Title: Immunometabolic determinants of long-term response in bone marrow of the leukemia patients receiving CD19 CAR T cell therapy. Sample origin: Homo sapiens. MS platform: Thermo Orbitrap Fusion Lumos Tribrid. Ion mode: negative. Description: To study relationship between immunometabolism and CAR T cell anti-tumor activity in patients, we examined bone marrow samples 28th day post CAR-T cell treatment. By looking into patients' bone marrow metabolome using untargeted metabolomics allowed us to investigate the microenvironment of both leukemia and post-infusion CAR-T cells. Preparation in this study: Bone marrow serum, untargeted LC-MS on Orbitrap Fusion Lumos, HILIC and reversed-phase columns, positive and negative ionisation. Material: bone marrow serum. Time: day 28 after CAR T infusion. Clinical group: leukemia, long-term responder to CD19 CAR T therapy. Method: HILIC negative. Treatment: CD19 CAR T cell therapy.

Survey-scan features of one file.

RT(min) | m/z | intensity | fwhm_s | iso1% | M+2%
0.90 | 204.946 | 7.7e5 | 2 | - | -
0.90 | 367.264 | 7.0e5 | 2 | - | -
0.90 | 271.985 | 4.9e5 | 5 | - | -
0.90 | 206.944 | 4.8e5 | 2 | - | -
0.90 | 281.070 | 1.3e5 | 2 | - | -
0.90 | 196.994 | 9.5e4 | 3 | - | -
0.90 | 503.127 | 8.9e4 | 2 | - | -
0.90 | 98.025 | 8.8e4 | 4 | - | -
0.90 | 232.976 | 7.2e4 | 4 | - | -
0.91 | 182.989 | 7.4e5 | 4 | - | -
0.91 | 250.145 | 5.8e5 | 3 | - | -
0.91 | 429.108 | 5.3e5 | 3 | 33 | -
0.91 | 443.248 | 4.8e5 | 2 | 29 | -
0.91 | 445.369 | 3.7e5 | 3 | - | -
0.91 | 166.041 | 1.5e5 | 4 | - | -
0.91 | 227.997 | 1.4e5 | 3 | - | -
0.91 | 89.026 | 1.3e5 | 4 | - | -
0.91 | 89.027 | 1.1e5 | 3 | - | -
0.91 | 258.865 | 6.9e4 | 3 | - | -
0.91 | 158.943 | 6.8e4 | 3 | - | -
0.92 | 491.284 | 1.1e6 | 2 | - | -
0.92 | 315.137 | 5.9e5 | 2 | - | -
0.92 | 353.216 | 3.4e5 | 3 | - | -
0.92 | 481.300 | 3.1e5 | 3 | - | -
0.92 | 146.908 | 1.6e5 | 5 | - | -
0.93 | 233.155 | 8.9e5 | 3 | 17 | -
0.93 | 91.022 | 6.7e5 | 3 | - | -
0.93 | 297.047 | 5.4e5 | 2 | - | -
0.93 | 112.015 | 3.1e5 | 5 | - | -
0.93 | 478.116 | 2.4e5 | 2 | - | -
0.93 | 172.958 | 2.3e5 | 2 | - | -
0.93 | 93.001 | 2.3e5 | 2 | - | -
0.93 | 425.110 | 2.2e5 | 3 | - | -
0.93 | 74.991 | 1.9e5 | 2 | - | -
0.93 | 191.019 | 1.7e5 | 5 | - | -
0.93 | 407.188 | 1.5e5 | 2 | - | -
0.93 | 160.937 | 1.5e5 | 41 | - | -
0.93 | 271.228 | 9.5e4 | 2 | - | -
0.93 | 299.259 | 7.6e4 | 4 | - | -
0.93 | 228.981 | 6.9e4 | 3 | - | -
0.94 | 183.012 | 6.8e5 | 2 | - | -
0.94 | 251.060 | 4.7e5 | 3 | - | -
0.94 | 405.374 | 4.4e5 | 2 | - | -
0.94 | 407.390 | 4.2e5 | 2 | - | -
0.94 | 393.172 | 1.5e5 | 2 | - | -
0.95 | 363.327 | 1.1e6 | 3 | - | -
0.95 | 158.007 | 8.0e5 | 3 | - | -
0.95 | 91.791 | 6.6e5 | 4 | - | -
0.95 | 91.790 | 5.1e5 | 4 | - | -
0.96 | 400.307 | 1.2e6 | 3 | - | -
0.96 | 395.275 | 8.2e5 | 3 | - | -
0.96 | 418.094 | 6.0e5 | 2 | - | -
0.96 | 73.008 | 5.3e5 | 2 | - | -
0.96 | 429.337 | 4.3e5 | 4 | - | -
0.96 | 195.045 | 3.4e5 | 7 | - | -
0.98 | 381.174 | 1.1e6 | 3 | - | -
0.98 | 437.400 | 8.5e5 | 3 | - | -
0.98 | 372.276 | 7.6e5 | 3 | - | -
0.98 | 114.949 | 3.5e5 | 6 | - | -
0.98 | 465.395 | 1.2e6 | 2 | - | -
0.98 | 422.144 | 1.1e6 | 2 | - | -
0.98 | 171.103 | 1.1e6 | 3 | - | -
0.98 | 405.338 | 8.7e5 | 2 | - | -
0.98 | 363.253 | 7.3e5 | 2 | - | -
0.98 | 159.943 | 3.7e5 | 7 | - | -
0.99 | 188.007 | 1.1e6 | 5 | - | -
0.99 | 291.200 | 1.0e6 | 2 | - | -
1.00 | 327.291 | 1.2e6 | 3 | - | -
1.00 | 399.222 | 5.4e5 | 2 | - | -
1.00 | 94.981 | 2.4e5 | 4 | - | -
1.00 | 153.019 | 2.1e5 | 4 | - | -
1.01 | 469.390 | 9.6e5 | 3 | - | -
1.01 | 481.390 | 8.3e5 | 3 | - | -
1.01 | 276.001 | 6.6e5 | 4 | - | -
1.01 | 487.380 | 4.0e5 | 2 | - | -
1.02 | 319.228 | 1.1e6 | 3 | - | -
1.02 | 477.359 | 6.3e5 | 3 | - | -
1.02 | 455.375 | 5.1e5 | 3 | - | -
1.02 | 171.139 | 3.5e5 | 3 | - | -
1.02 | 259.010 | 2.7e5 | 3 | - | -
1.03 | 395.317 | 1.2e6 | 2 | - | -
1.03 | 195.139 | 8.4e5 | 2 | - | -
1.03 | 469.354 | 8.2e5 | 2 | - | -
1.03 | 114.934 | 6.8e5 | 7 | - | -
1.03 | 413.328 | 6.0e5 | 2 | - | -
1.03 | 99.926 | 5.9e5 | 6 | - | -
1.03 | 156.945 | 5.2e5 | 6 | - | -
1.03 | 239.093 | 4.9e5 | 2 | - | -
1.03 | 160.938 | 3.1e5 | 3 | - | -
1.03 | 118.927 | 3.0e5 | 2 | - | -
1.03 | 103.004 | 2.1e5 | 3 | - | -
1.04 | 315.254 | 1.1e6 | 2 | - | -
1.04 | 423.312 | 1.1e6 | 4 | - | -
1.04 | 407.281 | 1.0e6 | 2 | - | -
1.04 | 411.312 | 1.0e6 | 2 | - | -
1.04 | 135.045 | 9.8e5 | 2 | - | -
1.04 | 487.343 | 9.7e5 | 2 | - | -
1.04 | 455.338 | 8.8e5 | 2 | - | -
1.04 | 367.286 | 7.9e5 | 2 | - | -
1.04 | 609.474 | 7.8e5 | 3 | - | -
1.04 | 505.354 | 7.4e5 | 2 | - | -
1.04 | 209.118 | 7.2e5 | 2 | - | -
1.04 | 563.432 | 6.5e5 | 2 | - | -
1.04 | 285.243 | 6.4e5 | 3 | - | -
1.04 | 379.285 | 6.4e5 | 2 | - | -
1.04 | 321.244 | 6.4e5 | 3 | - | -
1.04 | 607.460 | 5.7e5 | 2 | - | -
1.04 | 477.323 | 5.2e5 | 2 | - | -
1.04 | 369.301 | 5.1e5 | 3 | - | -
1.04 | 235.122 | 3.1e5 | 3 | - | -
1.04 | 202.088 | 2.8e5 | 3 | - | -
1.05 | 243.197 | 1.2e6 | 2 | - | -
1.05 | 239.165 | 1.2e6 | 2 | - | -
1.05 | 339.254 | 1.1e6 | 2 | - | -
1.05 | 453.323 | 9.9e5 | 2 | - | -
1.05 | 213.150 | 9.8e5 | 2 | - | -
1.05 | 215.165 | 8.5e5 | 2 | - | -
1.05 | 267.197 | 8.4e5 | 3 | - | -
1.05 | 115.040 | 7.6e5 | 14 | - | -
1.05 | 309.207 | 6.8e5 | 2 | - | -
1.05 | 337.239 | 6.7e5 | 2 | - | -
1.05 | 253.145 | 4.8e5 | 2 | - | -
1.05 | 239.129 | 3.2e5 | 2 | - | -
1.07 | 180.879 | 3.0e5 | 3 | - | -
1.08 | 178.880 | 7.3e5 | 4 | - | -
1.08 | 761.582 | 6.8e5 | 2 | 37 | -
1.08 | 787.598 | 2.2e5 | 2 | - | -
1.08 | 265.075 | 8.7e4 | 3 | - | -
1.08 | 288.003 | 7.5e4 | 3 | - | -
1.09 | 199.881 | 6.7e5 | 2 | - | -
1.09 | 158.901 | 5.2e5 | 3 | - | -
1.09 | 759.567 | 5.0e5 | 2 | - | -
1.09 | 146.908 | 3.7e5 | 3 | - | -
1.09 | 155.906 | 2.2e5 | 3 | - | -
1.09 | 733.551 | 1.8e5 | 2 | - | -
1.09 | 159.897 | 1.6e5 | 3 | - | -
1.09 | 148.907 | 1.6e5 | 4 | - | -
1.09 | 286.956 | 1.0e5 | 3 | - | -
1.09 | 159.900 | 1.0e5 | 2 | - | -
1.09 | 171.078 | 8.1e4 | 3 | - | -
1.10 | 436.105 | 1.4e5 | 5 | - | -
1.11 | 509.289 | 7.0e4 | 4 | - | -
1.15 | 268.065 | 1.5e5 | 12 | - | -
1.15 | 259.999 | 1.2e5 | 8 | - | -
1.15 | 341.966 | 4.2e5 | 8 | 14 | -
1.15 | 154.099 | 3.1e5 | 9 | - | -
1.15 | 538.352 | 2.1e5 | 4 | - | -
1.15 | 103.040 | 2.1e5 | 21 | - | -
1.15 | 161.046 | 1.2e5 | 15 | - | -
1.15 | 142.944 | 1.1e5 | 8 | - | -
1.16 | 604.362 | 6.5e5 | 4 | 28 | -
1.16 | 132.923 | 5.3e5 | 5 | - | -
1.16 | 215.165 | 4.0e5 | 6 | - | -
1.16 | 239.165 | 3.5e5 | 6 | - | -
1.16 | 626.348 | 2.6e5 | 4 | 34 | -
1.16 | 628.362 | 1.5e5 | 4 | - | -
1.16 | 530.326 | 1.3e5 | 3 | - | -
1.16 | 385.238 | 1.3e5 | 5 | - | -
1.16 | 464.315 | 1.2e5 | 4 | - | -
1.16 | 390.273 | 8.6e4 | 4 | - | -
1.16 | 128.950 | 8.1e4 | 3 | - | -
1.16 | 330.179 | 7.6e4 | 3 | - | -
1.16 | 130.087 | 6.8e4 | 9 | - | -
1.17 | 506.325 | 1.0e6 | 4 | 28 | -
1.17 | 115.921 | 9.8e5 | 5 | - | -
1.17 | 528.310 | 4.3e5 | 4 | 31 | -
1.17 | 101.934 | 2.8e5 | 5 | - | -
1.17 | 568.363 | 2.3e5 | 4 | - | -
1.17 | 178.295 | 1.4e5 | 5 | - | -
1.17 | 98.939 | 1.3e5 | 4 | - | -
1.17 | 116.921 | 1.0e5 | 4 | - | -
1.17 | 201.150 | 9.5e4 | 3 | - | -
1.17 | 329.234 | 9.1e4 | 4 | - | -
1.17 | 102.932 | 8.7e4 | 4 | - | -
1.18 | 298.015 | 5.6e5 | 4 | 15 | -
1.18 | 242.176 | 5.5e5 | 4 | - | -
1.18 | 267.124 | 2.8e5 | 4 | - | -
1.18 | 95.025 | 1.6e5 | 12 | - | -
1.18 | 131.944 | 1.5e5 | 6 | - | -
1.18 | 385.260 | 1.3e5 | 2 | - | -
1.18 | 287.223 | 7.6e4 | 4 | - | -
1.18 | 296.071 | 6.7e4 | 8 | - | -
1.19 | 504.310 | 7.2e5 | 4 | 26 | -
1.19 | 124.122 | 5.9e5 | 244 | - | -
1.19 | 331.192 | 5.2e5 | 6 | 23 | -
1.19 | 421.224 | 4.6e5 | 6 | 26 | -
1.19 | 245.984 | 4.2e5 | 9 | - | -
1.19 | 557.321 | 2.3e5 | 2 | - | -
1.19 | 624.389 | 1.7e5 | 4 | - | -
1.19 | 478.294 | 1.4e5 | 2 | - | -
1.19 | 117.056 | 1.1e5 | 17 | - | -
1.19 | 526.294 | 1.0e5 | 2 | - | -
1.19 | 471.729 | 9.8e4 | 2 | - | -
1.20 | 269.131 | 3.8e5 | 5 | - | -
1.20 | 288.009 | 2.1e5 | 14 | - | -
1.20 | 415.323 | 1.7e5 | 5 | - | -
1.20 | 248.080 | 1.5e5 | 7 | - | -
1.20 | 129.053 | 1.3e5 | 5 | - | -
1.20 | 263.940 | 1.1e5 | 6 | - | -
1.20 | 136.991 | 9.7e4 | 10 | - | -
